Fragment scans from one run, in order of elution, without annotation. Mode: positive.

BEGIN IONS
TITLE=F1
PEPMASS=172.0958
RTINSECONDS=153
123.1462 4
131.9732 41
136.1136 30
139.9979 42
150.0513 50
153.0968 47
155.1022 34
172.0961 100
END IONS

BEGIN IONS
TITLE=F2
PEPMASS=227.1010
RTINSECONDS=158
99.0416 37
100.9859 28
113.9638 27
119.0446 40
119.0815 22
131.0840 25
135.1158 20
145.9329 31
167.0672 31
169.0774 24
180.0150 25
183.0794 36
189.0748 26
191.1113 34
195.0419 27
196.1401 20
198.1134 30
204.0898 17
205.0936 23
209.1159 20
218.0140 20
227.1025 100
END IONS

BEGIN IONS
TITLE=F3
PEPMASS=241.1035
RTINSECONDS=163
89.0605 27
99.0397 23
101.0600 22
158.0801 22
172.0894 22
178.9951 20
181.0944 26
195.1338 16
201.1274 25
213.0673 20
223.0149 19
225.1277 26
241.1018 100
END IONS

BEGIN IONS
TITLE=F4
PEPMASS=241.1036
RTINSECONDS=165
109.9736 53
135.9746 7
140.1416 70
164.0745 46
177.9776 37
183.0256 56
187.0331 63
199.0885 60
216.9734 52
241.1013 100
END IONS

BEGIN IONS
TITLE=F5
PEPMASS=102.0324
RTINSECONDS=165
79.0180 91
84.9626 49
88.0234 100
93.9164 59
97.0281 72
97.0536 72
END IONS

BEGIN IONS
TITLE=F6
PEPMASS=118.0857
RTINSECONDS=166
99.8068 6
100.9520 22
107.5129 5
118.0840 100
END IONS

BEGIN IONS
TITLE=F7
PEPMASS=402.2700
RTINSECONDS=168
103.0774 44
133.0855 25
147.1024 47
177.1090 27
196.0957 34
220.8824 26
237.1861 26
239.0758 44
243.0265 24
246.1479 30
249.9928 25
265.1620 35
272.0331 27
273.1852 22
284.1894 33
288.1104 32
297.0326 41
307.0028 25
307.1107 27
311.0461 42
332.8658 45
355.0618 38
357.9069 31
358.8779 28
362.0558 27
376.1830 21
383.2798 26
384.0586 35
385.2408 100
385.2726 14
385.2890 34
386.2394 76
387.2598 27
393.2329 64
400.2255 31
402.2740 86
END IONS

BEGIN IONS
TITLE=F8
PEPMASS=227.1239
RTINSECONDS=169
116.9672 13
130.0936 16
137.8330 14
154.1185 13
167.0672 9
168.1069 5
168.1250 10
168.1740 1
170.0819 19
172.1779 15
185.9850 14
186.0284 10
186.9786 9
191.1415 14
200.0292 11
204.9712 14
206.1598 19
209.1505 14
227.1235 100
END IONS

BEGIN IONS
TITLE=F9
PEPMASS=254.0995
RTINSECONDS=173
85.1001 41
87.0421 51
125.0952 100
140.0686 41
149.0036 55
149.0206 39
152.9656 42
171.0347 31
172.0971 66
175.0968 90
178.1661 35
193.0454 44
199.9224 29
208.0881 57
209.0616 66
212.0903 24
221.0774 45
237.1524 42
238.1177 36
239.1436 42
END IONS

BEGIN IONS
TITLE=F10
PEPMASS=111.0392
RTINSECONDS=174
79.0162 74
87.0068 100
87.9999 23
88.0222 78
96.0027 81
96.0475 28
96.0845 13
98.9091 42
98.9921 69
99.0139 87
END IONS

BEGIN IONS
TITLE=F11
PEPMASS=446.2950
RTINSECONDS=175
89.0557 36
103.0727 70
131.0635 34
133.0862 58
134.0849 27
146.0578 27
147.0999 20
161.1136 38
169.0464 27
177.1115 26
181.0808 22
191.1250 34
228.0630 18
235.1513 23
251.1318 26
253.0951 36
267.0492 24
269.1813 30
273.0043 19
278.0464 24
279.8792 20
287.1864 31
289.9792 23
297.1969 35
300.2445 28
317.0665 36
321.1219 19
334.1544 29
342.4103 34
387.8114 20
406.1890 28
406.9626 36
416.8757 20
429.2697 99
430.2755 23
446.2928 100
END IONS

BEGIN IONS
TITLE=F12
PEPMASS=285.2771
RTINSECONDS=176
81.0721 21
89.0566 49
90.9767 40
95.0855 36
121.0812 29
122.1049 20
131.1022 36
137.1336 45
143.1009 25
157.1190 26
212.0902 24
227.0134 20
228.1770 22
244.8829 23
255.0406 45
259.0564 30
269.2073 27
283.1611 44
285.2796 100
END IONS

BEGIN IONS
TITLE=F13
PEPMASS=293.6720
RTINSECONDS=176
87.0457 18
89.0561 91
90.0612 63
105.0657 56
107.9667 68
109.0996 54
115.1126 95
133.0831 25
139.0469 46
145.0791 58
159.9776 82
160.0605 47
162.0587 66
166.0947 60
178.9283 67
183.0765 100
189.0364 66
208.9836 44
218.0960 91
219.1748 61
233.0798 54
233.2862 14
247.9975 75
256.1339 62
259.1236 51
263.1069 72
265.9457 49
277.1236 52
278.2053 61
END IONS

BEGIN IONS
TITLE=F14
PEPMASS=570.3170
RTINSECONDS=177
217.9963 11
227.1033 9
234.1220 10
244.8084 4
249.1070 7
277.1388 8
297.0495 5
304.1841 9
305.1453 6
328.9312 9
336.7832 9
357.1661 6
361.1590 7
371.0873 7
373.6613 6
378.1361 7
391.2089 8
414.7960 8
431.9379 6
443.9523 8
473.2984 8
482.1971 7
490.7251 6
501.3243 9
513.1620 7
519.5087 6
521.2093 6
527.1077 7
537.2427 6
541.5179 9
553.9306 7
558.0650 6
563.3324 6
568.2975 10
568.3550 6
570.3124 100
END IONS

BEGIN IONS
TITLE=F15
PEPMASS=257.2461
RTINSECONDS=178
99.0416 79
102.0917 75
133.1037 60
140.0661 92
144.0681 79
170.0507 16
197.1436 69
198.9930 56
199.9448 51
209.0871 100
211.0377 36
213.0641 75
216.9995 27
219.2043 35
233.0404 84
239.1422 69
239.1698 96
240.1434 28
END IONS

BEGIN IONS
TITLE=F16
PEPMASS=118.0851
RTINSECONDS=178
96.0085 20
96.0689 5
97.0319 22
99.9478 14
100.9480 7
118.0844 100
END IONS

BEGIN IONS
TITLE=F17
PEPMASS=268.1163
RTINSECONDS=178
97.9998 67
101.0639 91
113.1313 66
157.0643 41
160.0833 41
172.0978 92
174.2055 45
176.2001 11
183.0605 52
186.1148 65
190.1233 100
192.0772 49
198.9567 51
203.0660 57
204.8489 21
208.1082 57
209.1160 13
211.1447 36
218.9220 48
222.2169 58
223.8527 54
240.9884 44
243.9788 60
245.9701 48
246.9251 41
249.1098 45
249.1511 39
250.1028 68
250.1563 62
251.0280 53
END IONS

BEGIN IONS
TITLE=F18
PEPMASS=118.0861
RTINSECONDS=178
99.0021 17
100.9560 18
118.0840 100
END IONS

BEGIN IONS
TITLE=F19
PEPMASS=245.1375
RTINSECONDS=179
80.9720 28
83.0205 29
87.0430 39
97.0947 25
101.0664 49
107.0455 21
107.0887 29
125.0930 60
127.0528 25
130.0800 58
131.9436 20
144.1111 27
149.0959 32
153.0886 28
163.0956 27
171.1049 25
172.0965 100
177.1116 34
185.1104 28
186.1119 30
189.1132 57
201.0709 27
202.0079 33
205.0197 18
229.0158 24
245.1335 73
END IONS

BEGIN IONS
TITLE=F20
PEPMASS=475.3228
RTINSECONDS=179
195.1059 24
205.0965 24
229.1211 21
233.1650 17
241.1489 13
249.0758 26
257.8838 16
269.1162 19
283.0945 15
283.1581 20
284.8935 8
285.1318 17
288.0665 18
297.0394 14
305.0414 17
313.0195 14
318.1508 21
330.1006 13
331.2032 12
352.2243 5
363.9837 11
382.9179 7
384.8147 20
403.2498 21
415.2661 23
416.9977 15
436.8481 24
438.8531 23
451.8031 24
458.2700 30
459.2660 22
460.1188 18
461.2666 15
469.9702 17
473.2339 19
475.3192 100
END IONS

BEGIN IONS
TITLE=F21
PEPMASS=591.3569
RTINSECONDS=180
89.0562 22
90.0594 21
113.0594 24
133.0840 41
134.0886 29
177.1118 29
183.8952 18
188.9545 21
197.0723 19
219.1161 24
221.1366 20
222.1427 20
233.0921 17
237.1423 27
269.1227 18
305.1281 17
307.1489 19
309.1905 18
321.0044 18
339.1845 19
353.1351 26
354.2316 18
371.2445 22
372.2257 19
415.2558 26
438.8820 20
441.2549 17
451.4945 26
459.2832 22
492.2237 18
503.3063 18
509.2159 18
575.2760 18
581.7117 25
588.3086 25
591.3503 100
END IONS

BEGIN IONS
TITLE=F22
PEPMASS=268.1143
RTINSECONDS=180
101.0558 17
111.0435 19
120.9129 13
131.0886 11
137.1267 12
151.0978 19
163.1488 11
168.0863 14
172.0944 39
174.1320 19
186.1112 100
187.1172 13
190.9821 10
194.0853 20
208.0898 27
209.0958 20
217.0903 16
227.1813 7
237.0880 23
249.1259 12
249.1479 18
249.1855 18
249.8481 16
250.1153 16
250.1436 12
252.1252 8
268.1173 32
END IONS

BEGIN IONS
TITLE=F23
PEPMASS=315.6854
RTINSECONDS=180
89.0585 39
107.9482 33
132.9204 42
133.0820 45
144.0789 55
146.0914 44
155.0626 45
166.0845 100
178.1183 35
181.0568 40
188.1021 81
199.0940 38
205.0850 37
207.0541 36
210.1133 47
211.0695 45
213.8106 40
214.0286 40
215.1498 34
217.1079 47
218.1008 46
221.1335 34
232.1249 86
233.0681 35
243.1472 40
255.0979 39
263.0039 35
271.1288 50
276.1601 44
277.0826 58
283.1780 42
294.1342 36
296.6762 58
299.1329 41
307.1780 56
307.6752 65
END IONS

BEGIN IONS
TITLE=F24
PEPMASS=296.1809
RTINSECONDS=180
89.0596 100
98.9724 33
102.0665 45
109.0602 45
133.0800 49
134.0906 52
155.0973 49
161.0178 37
165.1635 53
175.0724 51
175.9678 19
177.1147 62
183.0793 30
195.0975 47
199.1333 74
203.1027 60
221.1335 49
222.1398 59
235.1422 36
240.9544 44
242.0913 47
243.1441 40
253.0793 43
257.0989 39
263.2361 32
272.9354 28
END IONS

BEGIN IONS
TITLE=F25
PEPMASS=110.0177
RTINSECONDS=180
77.9998 36
78.9985 30
87.0025 30
88.0017 28
88.0223 40
90.8706 11
96.0083 28
97.0280 43
98.0135 24
99.0126 100
100.0293 29
105.0159 33
108.0205 44
108.1238 12
END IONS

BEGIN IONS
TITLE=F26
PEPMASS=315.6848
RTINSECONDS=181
87.0457 87
89.0585 66
107.0515 100
109.1017 54
123.1153 54
133.0880 75
134.0871 70
144.0752 81
151.0366 51
151.0562 61
161.0631 46
172.0970 68
177.1194 49
179.0720 61
182.1336 73
189.0419 67
210.0223 72
210.1075 61
215.0564 49
218.0990 58
219.0218 71
232.1338 72
238.1451 47
241.0808 66
255.1358 91
269.0768 54
281.0842 60
283.0976 51
292.6902 67
298.2395 60
307.1679 57
307.6716 76
END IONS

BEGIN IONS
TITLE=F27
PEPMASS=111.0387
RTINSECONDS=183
87.0004 100
92.9115 86
100.0074 69
END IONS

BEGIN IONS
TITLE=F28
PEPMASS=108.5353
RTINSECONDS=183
86.9994 53
91.0279 100
96.0144 67
98.0135 87
105.9601 30
106.0317 62
END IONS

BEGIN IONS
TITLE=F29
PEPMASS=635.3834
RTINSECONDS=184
89.0595 29
131.0704 23
133.0867 88
133.1129 33
140.0638 23
155.0775 30
177.1115 18
178.1104 24
178.1369 22
202.0813 18
237.1615 22
263.1458 22
263.1716 22
266.1761 23
266.8706 19
283.1847 28
289.1741 18
309.1913 25
323.0771 25
338.9978 20
376.1789 19
377.0701 20
391.1698 19
444.2373 19
447.2508 30
494.9709 20
495.0549 21
513.6893 24
543.1431 19
547.3254 21
578.3316 20
596.8159 22
615.3196 18
618.0397 22
619.1819 18
635.3740 100
END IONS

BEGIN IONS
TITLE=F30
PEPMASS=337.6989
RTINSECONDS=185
82.0290 34
89.0600 46
90.0594 26
91.0734 38
133.0831 69
134.0895 35
141.0891 27
143.0939 30
144.0750 41
166.0846 36
177.0930 36
188.1023 40
199.1192 38
207.0627 33
210.1159 43
221.1335 38
227.0974 36
233.0617 28
242.0078 27
268.9074 33
276.1464 31
287.1494 31
291.1449 33
301.1408 40
307.6822 36
313.2058 33
319.1479 28
319.1976 30
319.7092 49
323.1593 30
325.9814 27
329.1855 100
329.2667 44
329.6780 46
330.6967 45
END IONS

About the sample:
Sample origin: Homo sapiens
Mass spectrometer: maXis
Method: C18 positive ESI, maXis Q-TOF
Material: skin swab, Foot
Clinical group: healthy
Time: week 0
Treatment: personal products before study
Data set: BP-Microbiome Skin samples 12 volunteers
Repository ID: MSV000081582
